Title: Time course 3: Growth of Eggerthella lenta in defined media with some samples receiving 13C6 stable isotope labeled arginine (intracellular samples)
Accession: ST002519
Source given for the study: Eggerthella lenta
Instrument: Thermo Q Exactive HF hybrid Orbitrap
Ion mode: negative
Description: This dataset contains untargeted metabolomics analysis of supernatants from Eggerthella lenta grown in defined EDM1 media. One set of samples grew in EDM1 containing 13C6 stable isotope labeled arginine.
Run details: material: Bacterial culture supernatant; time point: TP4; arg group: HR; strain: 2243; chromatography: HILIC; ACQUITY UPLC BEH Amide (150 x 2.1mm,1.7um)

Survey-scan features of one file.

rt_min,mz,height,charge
9.56,146.0459,6.1e4,-
9.56,90.9876,5.8e4,-
9.56,133.0336,3.7e4,-
9.56,160.0824,3.5e4,-
9.56,277.0275,2.8e4,-
9.56,147.0493,2.4e4,-
9.56,137.0357,1.9e4,-
9.56,293.1762,1.9e4,-
9.57,180.1086,2.0e5,-
9.57,282.0299,7.3e4,-
9.57,179.1052,7.2e4,-
9.57,138.1036,6.0e4,-
9.57,132.0666,5.6e4,-
9.57,219.0221,3.4e4,-
9.57,377.1271,2.0e4,-
9.57,254.9136,2.0e4,-
9.57,155.0594,1.9e4,-
9.57,212.0200,1.9e4,-
9.57,204.0870,1.7e4,-
9.58,130.0510,1.8e5,-
9.58,234.0764,1.4e5,-
9.58,137.0964,9.3e4,-
9.58,334.0014,5.7e4,-
9.58,375.1315,5.4e4,-
9.58,414.1346,3.8e4,-
9.58,232.0874,3.6e4,-
9.58,268.1895,3.6e4,-
9.58,174.9469,3.0e4,-
9.58,182.1048,2.7e4,-
9.58,373.1312,2.7e4,-
9.58,91.0003,2.0e4,-
9.58,134.0927,1.7e4,-
9.59,191.0316,3.6e4,-
9.59,321.0386,2.1e4,-
9.59,258.1218,2.0e4,-
9.61,96.9865,9.7e4,-
9.61,68.9958,5.8e4,-
9.61,132.9463,3.8e4,-
9.61,318.0163,2.7e4,-
9.61,322.0298,1.9e4,-
